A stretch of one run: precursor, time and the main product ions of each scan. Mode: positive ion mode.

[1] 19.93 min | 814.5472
487.338 : 100
375.253 : 59
431.320 : 42
698.617 : 40
669.465 : 24
212.224 : 23
697.735 : 15
668.115 : 15
297.164 : 13
696.505 : 12

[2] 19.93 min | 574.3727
375.177 : 100
431.240 : 78
487.300 : 21
424.775 : 7
153.137 : 6
124.113 : 5
241.236 : 5
293.146 : 5

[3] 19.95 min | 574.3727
487.344 : 100
431.326 : 15
516.447 : 12
486.701 : 8
471.400 : 7
488.147 : 7
556.314 : 5

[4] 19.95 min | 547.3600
487.361 : 100
488.471 : 34
530.501 : 14
529.466 : 10

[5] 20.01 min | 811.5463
794.581 : 100
325.261 : 71
294.228 : 26
487.281 : 19
290.314 : 17
277.174 : 15
793.581 : 12
262.236 : 7
431.448 : 5
307.315 : 5

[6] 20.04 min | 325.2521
253.187 : 100
290.212 : 97
307.225 : 47
294.275 : 26
289.247 : 25
271.196 : 14
235.166 : 10
308.284 : 7
152.151 : 6
217.165 : 5

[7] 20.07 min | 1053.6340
1053.643 : 100
1036.688 : 42
997.615 : 39
995.510 : 27
509.380 : 25
567.363 : 19
683.367 : 14
350.193 : 14
786.619 : 13
545.406 : 10

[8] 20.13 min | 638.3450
582.253 : 100
526.190 : 24
581.247 : 11
393.091 : 7
394.094 : 6
525.184 : 6

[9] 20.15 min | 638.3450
582.290 : 100
621.370 : 30
581.374 : 14
620.667 : 8
583.308 : 4
526.257 : 4

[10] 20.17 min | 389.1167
371.259 : 100
333.228 : 88
297.055 : 53
332.190 : 52
215.039 : 50
271.187 : 46
372.372 : 41
331.124 : 24
329.280 : 22
344.335 : 21

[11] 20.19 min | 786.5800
768.604 : 100
299.278 : 47
298.284 : 37
300.245 : 25
282.226 : 22
488.304 : 20
767.888 : 18
489.347 : 16
730.541 : 13
487.346 : 13

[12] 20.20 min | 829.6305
532.355 : 100
531.231 : 63
812.546 : 16
219.168 : 6
784.616 : 4

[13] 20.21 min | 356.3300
286.013 : 100
285.013 : 40
320.259 : 33
268.004 : 5

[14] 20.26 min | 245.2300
161.072 : 100
175.087 : 92
189.136 : 82
147.067 : 75
133.047 : 53
163.140 : 49
149.190 : 42
217.164 : 39
203.179 : 31
121.058 : 28

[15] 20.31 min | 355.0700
267.024 : 100
281.206 : 20
337.246 : 16
299.249 : 11
284.919 : 10
339.128 : 8
269.084 : 6
325.131 : 5
338.304 : 4

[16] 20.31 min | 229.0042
229.005 : 100
151.041 : 41
165.033 : 35
159.118 : 32
105.034 : 31
192.977 : 24
117.011 : 24
209.010 : 22
187.152 : 19
173.136 : 16

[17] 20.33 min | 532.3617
431.239 : 100
375.176 : 99
487.302 : 45
532.361 : 8

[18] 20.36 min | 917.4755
431.221 : 100
899.254 : 43
861.442 : 18
665.418 : 15
647.394 : 14
889.220 : 10
674.425 : 10
857.263 : 9
531.390 : 9
398.344 : 8

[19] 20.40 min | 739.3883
721.456 : 100
488.367 : 69
487.272 : 47
545.448 : 41
311.284 : 32
252.278 : 29
253.149 : 28
432.284 : 27
650.476 : 21
722.252 : 19

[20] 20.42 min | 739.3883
721.563 : 100
488.302 : 90
487.385 : 55
545.241 : 39
695.411 : 35
531.392 : 33
509.585 : 31
727.919 : 31
683.498 : 27
667.625 : 25

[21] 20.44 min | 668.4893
623.427 : 100
481.238 : 31
622.302 : 22
526.205 : 15
650.272 : 10
650.971 : 9
182.224 : 7
612.289 : 6
292.270 : 5
585.374 : 5

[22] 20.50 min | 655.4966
599.241 : 100
638.381 : 61
600.379 : 30
595.265 : 25
639.446 : 25
172.071 : 19
637.245 : 13
431.181 : 9
369.158 : 8
543.238 : 8

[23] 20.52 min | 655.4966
599.331 : 100
638.355 : 41
600.298 : 30
639.530 : 28
595.159 : 20
637.501 : 17
655.500 : 15
172.123 : 14
543.224 : 14
431.383 : 9

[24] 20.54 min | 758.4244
431.159 : 100
503.243 : 54
281.039 : 41
741.652 : 40
723.643 : 34
272.316 : 30
429.176 : 26
740.993 : 18
722.566 : 9
341.051 : 7

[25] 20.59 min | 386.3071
107.052 : 100
151.114 : 93
281.213 : 85
311.089 : 80
375.156 : 56
94.100 : 54
94.892 : 45

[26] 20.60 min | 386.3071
369.265 : 100
368.304 : 98
309.307 : 86
331.227 : 63
299.326 : 42
229.152 : 35
230.213 : 28
201.153 : 21
327.236 : 20
343.165 : 18

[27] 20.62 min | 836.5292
509.299 : 100
563.589 : 39
819.554 : 31
537.573 : 29
565.542 : 28
551.546 : 28
818.665 : 25
577.616 : 23
549.580 : 19
350.222 : 18

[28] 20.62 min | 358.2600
116.054 : 100
229.975 : 25
341.269 : 6
358.260 : 6
191.109 : 5

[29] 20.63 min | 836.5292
509.344 : 100
819.568 : 39
565.593 : 31
563.658 : 22
537.563 : 21
549.541 : 18
818.616 : 17
651.559 : 14
194.126 : 12
577.838 : 11

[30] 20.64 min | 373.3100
357.070 : 100
269.132 : 58
287.010 : 52
317.094 : 39
355.271 : 37
187.098 : 35
201.990 : 33
327.274 : 28
317.057 : 26
186.168 : 25

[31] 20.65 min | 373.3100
357.101 : 100
355.339 : 37
188.199 : 20
356.383 : 20
172.114 : 17
217.197 : 16
269.190 : 16
317.165 : 15
327.281 : 13
341.265 : 10

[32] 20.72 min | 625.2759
569.211 : 100
377.069 : 23
193.080 : 15
570.167 : 7
433.116 : 6

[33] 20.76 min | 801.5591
219.088 : 100
784.425 : 37
728.624 : 7
203.129 : 7

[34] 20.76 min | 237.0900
195.038 : 100
116.969 : 71
237.087 : 16
134.980 : 13

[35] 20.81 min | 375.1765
319.113 : 100
375.177 : 69
263.050 : 42

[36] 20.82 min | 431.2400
375.176 : 100
319.113 : 30

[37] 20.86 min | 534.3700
433.245 : 100
377.183 : 70
376.180 : 65
489.307 : 52
432.242 : 51
375.171 : 19
204.795 : 5
521.511 : 4
501.567 : 4

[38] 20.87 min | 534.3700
488.365 : 100
489.343 : 60
432.296 : 23
433.287 : 12
431.313 : 5

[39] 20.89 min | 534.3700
488.319 : 100
489.286 : 56
432.247 : 22
433.264 : 12
487.363 : 11
431.282 : 6

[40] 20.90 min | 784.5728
298.241 : 100
766.501 : 52
487.392 : 34
728.558 : 19
699.359 : 19
767.489 : 12
640.358 : 12
263.169 : 11
493.355 : 7
509.391 : 6

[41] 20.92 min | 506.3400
433.245 : 100
489.309 : 75
377.183 : 45
376.179 : 36
432.244 : 25
375.167 : 5

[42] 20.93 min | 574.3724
375.176 : 100
431.240 : 82
487.302 : 17
543.187 : 6
319.118 : 5
353.360 : 5
271.737 : 5
529.043 : 5
182.101 : 5
297.852 : 4

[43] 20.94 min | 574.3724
487.271 : 100
529.419 : 37
565.608 : 16
556.428 : 11
448.349 : 10
431.237 : 9
539.392 : 6
557.443 : 6
292.305 : 5
516.287 : 5

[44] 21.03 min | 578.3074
560.469 : 100
561.460 : 94
535.970 : 54
520.362 : 29
488.329 : 18
518.301 : 18
546.286 : 17
207.137 : 16
543.388 : 14
533.326 : 14

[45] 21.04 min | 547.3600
133.087 : 100
292.239 : 59
165.093 : 34
248.212 : 29
121.066 : 29
291.235 : 26
134.091 : 25
247.208 : 22
177.114 : 20
404.239 : 14

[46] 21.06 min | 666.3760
621.317 : 100
509.191 : 40
565.254 : 16
335.181 : 11
279.118 : 8
271.209 : 7
453.128 : 6
433.159 : 4

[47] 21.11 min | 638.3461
582.252 : 100
526.189 : 25
581.249 : 14
483.142 : 14
525.186 : 8
393.090 : 8
394.095 : 6
427.080 : 5

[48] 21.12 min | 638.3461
582.300 : 100
621.301 : 25
581.312 : 15
483.199 : 12
593.415 : 4

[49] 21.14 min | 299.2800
281.255 : 100
264.225 : 22
282.194 : 18
280.289 : 8
246.200 : 6

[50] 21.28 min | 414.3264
397.280 : 100
369.106 : 14
396.384 : 11

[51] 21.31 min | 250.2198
232.250 : 100
233.152 : 61
204.214 : 35
222.263 : 33
194.208 : 27
138.098 : 22
186.197 : 12
166.975 : 10
142.022 : 9
166.053 : 8

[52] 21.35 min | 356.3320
320.314 : 100
282.284 : 93
339.193 : 63
264.251 : 62
338.270 : 59
246.254 : 34
311.259 : 26
267.953 : 23
281.218 : 21
326.079 : 19

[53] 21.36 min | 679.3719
663.517 : 100
621.394 : 35
662.603 : 23
636.442 : 9
389.226 : 8
539.677 : 8
366.324 : 8
565.318 : 8
477.779 : 7
561.398 : 7

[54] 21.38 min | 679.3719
663.458 : 100
621.366 : 42
662.441 : 19
671.680 : 18
622.358 : 16
664.303 : 8
649.738 : 7
539.656 : 7
645.496 : 6
423.992 : 6

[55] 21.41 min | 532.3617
431.240 : 100
375.176 : 95
487.303 : 43
532.362 : 9

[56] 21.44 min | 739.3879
721.399 : 100
722.482 : 90
679.359 : 57
311.312 : 51
683.431 : 47
369.662 : 44
452.984 : 41
431.187 : 40
709.181 : 39
545.336 : 38

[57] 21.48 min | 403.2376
284.270 : 100
283.267 : 35
121.068 : 5

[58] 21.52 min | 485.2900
359.175 : 100
291.210 : 22
335.232 : 9
476.699 : 6
429.204 : 6
132.996 : 6
177.058 : 5
467.221 : 4

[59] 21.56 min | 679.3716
662.481 : 100
661.531 : 16
617.404 : 5
618.504 : 5
635.389 : 4
623.403 : 4

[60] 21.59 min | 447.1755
391.126 : 100
335.110 : 72
279.079 : 23
258.984 : 17
271.184 : 14
223.013 : 11
215.106 : 9
429.338 : 5
241.124 : 5
177.007 : 4

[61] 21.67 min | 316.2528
299.199 : 100
117.071 : 28
316.250 : 23
118.115 : 15
298.248 : 15
166.120 : 7
210.104 : 7
307.246 : 5
194.150 : 5

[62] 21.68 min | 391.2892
279.138 : 100
335.061 : 90
373.311 : 74
148.976 : 62
113.111 : 24
167.039 : 18
261.088 : 17
223.145 : 15
374.273 : 9
319.266 : 6

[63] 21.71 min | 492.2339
447.174 : 100
391.111 : 9

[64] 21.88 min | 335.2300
205.015 : 100
223.023 : 95
317.235 : 59
148.939 : 52
279.140 : 46
195.083 : 22
271.208 : 21
243.216 : 17
261.159 : 13
318.200 : 13

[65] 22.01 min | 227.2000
209.153 : 100
165.092 : 54
133.046 : 21
191.179 : 20
209.872 : 6
139.087 : 6
121.115 : 5
143.102 : 4
171.144 : 4

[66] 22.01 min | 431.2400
375.176 : 100
319.113 : 28
98.985 : 23
208.955 : 8
413.081 : 6
210.953 : 4

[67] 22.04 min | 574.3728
487.275 : 100
529.287 : 73
557.330 : 66
556.706 : 47
433.166 : 46
431.298 : 22
511.404 : 22
539.368 : 20
516.289 : 18
142.082 : 14

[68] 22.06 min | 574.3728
487.255 : 100
529.510 : 55
557.324 : 54
433.129 : 41
556.387 : 36
142.065 : 17
411.320 : 13
516.367 : 11
427.285 : 10
511.502 : 9

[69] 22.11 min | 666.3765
621.317 : 100
509.190 : 39
565.254 : 16
335.180 : 10
279.117 : 9
453.127 : 7
271.209 : 7
433.158 : 4

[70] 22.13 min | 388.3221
371.185 : 100
343.243 : 61
370.217 : 34
325.334 : 27
332.194 : 16
315.206 : 13
380.201 : 11
269.232 : 8
342.377 : 7
277.039 : 5

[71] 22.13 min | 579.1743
117.011 : 100
523.111 : 22
359.085 : 19
415.147 : 14
579.175 : 14
493.100 : 7

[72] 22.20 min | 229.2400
102.055 : 100
116.072 : 28
172.220 : 22
130.124 : 21
158.201 : 11
144.033 : 4

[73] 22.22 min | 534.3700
488.387 : 100
489.338 : 94
432.275 : 25
433.278 : 21
487.499 : 12
431.336 : 5

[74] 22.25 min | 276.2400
259.197 : 100
241.170 : 25
258.240 : 11
175.104 : 6
161.058 : 5

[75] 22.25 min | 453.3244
453.324 : 100
223.054 : 12
241.065 : 4
397.065 : 3
397.158 : 2
159.083 : 1
435.293 : 1
381.266 : 1
279.117 : 1
175.018 : 1

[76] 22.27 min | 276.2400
259.217 : 100
241.183 : 26
258.230 : 12
161.113 : 6
175.148 : 6
149.115 : 5

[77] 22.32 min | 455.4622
228.236 : 100
437.212 : 40
383.151 : 34
427.359 : 32
436.179 : 31
417.452 : 31
329.227 : 29
397.198 : 28
343.853 : 28
231.934 : 26

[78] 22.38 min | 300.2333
282.228 : 100
281.265 : 62
264.248 : 18
227.235 : 17
228.276 : 11
244.273 : 9
267.247 : 9
232.253 : 8
268.291 : 6
256.255 : 6

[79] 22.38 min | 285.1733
153.005 : 100
237.100 : 85
171.016 : 84
219.089 : 80
221.105 : 45
137.010 : 29
285.173 : 23
155.021 : 17
203.094 : 12
121.015 : 5

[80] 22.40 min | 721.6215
494.394 : 100
285.177 : 31
267.166 : 11
303.188 : 6

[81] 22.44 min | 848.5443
621.348 : 100
577.554 : 12
549.532 : 10
575.590 : 6

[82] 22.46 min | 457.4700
228.234 : 100
229.237 : 35
129.048 : 35
431.126 : 29
276.707 : 27
183.095 : 24

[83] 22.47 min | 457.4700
229.220 : 100
230.221 : 69
228.204 : 62
439.349 : 10
448.710 : 5

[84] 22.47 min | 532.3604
375.176 : 100
431.239 : 85
487.302 : 33
532.361 : 6

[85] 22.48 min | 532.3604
487.249 : 100
431.237 : 23

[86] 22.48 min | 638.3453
582.252 : 100
526.188 : 26
581.250 : 14
525.187 : 10
393.092 : 9
394.094 : 7

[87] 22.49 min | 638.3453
582.234 : 100
621.310 : 31
581.308 : 17
393.284 : 9
583.207 : 7
620.346 : 4

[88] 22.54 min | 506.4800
433.246 : 100
377.183 : 80
489.312 : 50
376.181 : 40
461.188 : 38
279.703 : 38
432.245 : 35
377.096 : 34
223.055 : 25
108.046 : 20

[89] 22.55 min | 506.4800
489.355 : 100
461.212 : 15
488.507 : 13
393.317 : 10
278.294 : 9
279.280 : 9
475.128 : 8

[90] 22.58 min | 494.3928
285.177 : 100
494.394 : 99
267.166 : 35
303.188 : 18

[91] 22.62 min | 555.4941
328.146 : 100
499.364 : 69
538.479 : 52
514.520 : 48
537.402 : 45
327.249 : 37
278.270 : 31
497.457 : 14
261.143 : 11
435.211 : 9

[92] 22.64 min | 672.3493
655.518 : 100
654.301 : 30
445.233 : 23
637.187 : 16
577.141 : 14
444.227 : 10
616.302 : 9
395.184 : 7
614.443 : 6
625.825 : 4

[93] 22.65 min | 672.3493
655.467 : 100
445.250 : 22
637.263 : 20
654.456 : 17
577.082 : 15
444.235 : 13
616.312 : 10
636.569 : 9
395.212 : 6
638.470 : 6

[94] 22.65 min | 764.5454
375.176 : 100
431.239 : 55
487.302 : 9
319.113 : 7
764.546 : 5

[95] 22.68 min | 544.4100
544.410 : 100
316.198 : 40
334.209 : 11
317.135 : 8
285.177 : 4
335.145 : 2
314.126 : 2

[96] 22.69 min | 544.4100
316.207 : 100
317.157 : 23

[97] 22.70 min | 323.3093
282.098 : 100
305.196 : 32
269.211 : 14
278.238 : 13
287.265 : 6

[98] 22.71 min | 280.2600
263.201 : 100
245.199 : 30
262.191 : 16
244.286 : 8

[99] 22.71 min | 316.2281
316.224 : 100
314.184 : 1

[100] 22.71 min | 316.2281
299.274 : 100
307.374 : 86
298.176 : 26
256.228 : 16
260.181 : 14
152.824 : 9
280.261 : 9
314.317 : 8
234.161 : 8
270.261 : 6

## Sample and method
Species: Mus musculus
Instrument: LTQ Orbitrap Velos
Preparation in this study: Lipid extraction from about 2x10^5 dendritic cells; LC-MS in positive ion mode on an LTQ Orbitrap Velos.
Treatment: mock inoculum
Time: 24 h
Material: dendritic cells
Method: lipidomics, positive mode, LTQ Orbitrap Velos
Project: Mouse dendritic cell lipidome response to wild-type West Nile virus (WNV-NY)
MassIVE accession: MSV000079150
